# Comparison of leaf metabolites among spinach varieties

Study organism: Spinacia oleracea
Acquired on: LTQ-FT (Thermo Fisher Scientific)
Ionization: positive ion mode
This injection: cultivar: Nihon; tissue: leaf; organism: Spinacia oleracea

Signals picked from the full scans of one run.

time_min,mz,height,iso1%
0.34,236.184,6.8e4,-
0.37,380.032,1.8e5,-
0.60,376.038,5.5e5,-
0.76,380.032,1.7e5,-
1.02,235.180,4.3e5,-
1.02,308.001,4.6e4,-
1.21,236.184,8.3e4,-
1.40,378.035,8.1e5,13
1.46,376.039,5.2e5,-
1.49,235.180,3.2e5,-
1.52,380.032,1.5e5,-
1.69,235.180,3.0e5,-
1.97,376.038,6.6e5,-
2.00,235.180,3.3e5,22
2.17,308.000,4.4e4,-
2.27,235.180,3.6e5,-
2.45,380.032,1.9e5,-
2.50,235.180,3.7e5,-
2.50,379.038,8.1e4,-
2.50,376.030,5.2e4,-
2.53,376.039,4.7e5,-
2.68,376.039,4.5e5,-
2.81,236.184,6.8e4,-
2.87,553.261,5.7e4,14
2.98,380.032,2.0e5,-
2.98,377.041,1.3e5,-
2.98,379.038,9.0e4,-
2.98,236.184,7.7e4,-
3.29,378.035,7.4e5,-
3.40,376.039,3.8e5,-
3.46,378.035,6.5e5,15
3.46,235.180,4.4e5,-
3.46,308.001,4.7e4,17
3.57,376.038,8.3e5,16
3.57,235.181,4.0e5,-
3.74,376.038,5.4e5,-
3.80,376.038,7.0e5,-
4.03,378.035,7.7e5,14
4.03,235.180,4.6e5,17
4.03,377.041,1.3e5,-
4.03,553.262,5.7e4,-
4.03,308.001,4.7e4,-
4.17,380.032,2.2e5,-
4.17,377.042,1.3e5,-
4.17,810.936,5.1e4,14
4.30,235.180,3.9e5,-
4.30,308.001,4.8e4,-
4.42,236.184,5.3e4,-
4.53,236.184,8.7e4,-
4.56,378.035,7.7e5,-
4.56,380.032,2.2e5,-
4.59,376.038,5.7e5,-
4.81,235.181,3.5e5,24
4.84,376.038,8.6e5,16
4.84,380.032,2.3e5,-
4.84,570.326,4.6e4,-
5.04,235.181,3.5e5,-
5.16,376.039,5.8e5,-
5.16,236.184,8.0e4,-
5.29,378.035,7.1e5,14
5.32,235.180,4.3e5,-
5.32,377.041,1.2e5,-
5.46,376.039,4.8e5,-
5.61,378.035,7.0e5,-
5.61,235.180,4.0e5,20
5.74,380.032,1.9e5,-
5.96,380.032,2.0e5,-
5.96,379.038,8.5e4,-
5.96,236.184,7.8e4,-
5.96,308.001,4.4e4,-
6.22,352.244,1.5e6,-
6.22,586.401,5.8e5,-
6.25,1495.708,1.5e5,-
6.25,118.086,1.3e5,-
6.25,118.086,8.5e4,-
6.35,723.194,1.5e5,-
6.38,543.131,8.6e4,-
6.38,1044.380,5.2e4,-
6.41,685.239,2.7e5,22
6.41,458.185,1.5e5,-
6.41,343.123,1.1e5,-
6.41,667.228,7.7e4,-
6.41,326.116,5.4e4,-
6.41,505.176,4.4e4,-
6.49,649.217,1.6e5,33
6.49,459.190,1.2e5,-
6.49,487.165,8.6e4,-
6.52,325.113,5.9e5,-
6.55,504.192,1.2e5,17
6.55,378.035,6.4e4,-
6.55,138.055,4.7e4,-
6.58,1027.354,8.4e4,39
6.58,343.123,8.2e4,-
6.61,1065.311,5.3e4,39
6.61,361.153,5.3e4,-
6.64,1044.381,9.2e4,35
6.69,702.266,2.8e5,24
6.69,723.195,1.9e5,27
6.69,522.202,1.6e5,15
6.69,543.132,1.3e5,19
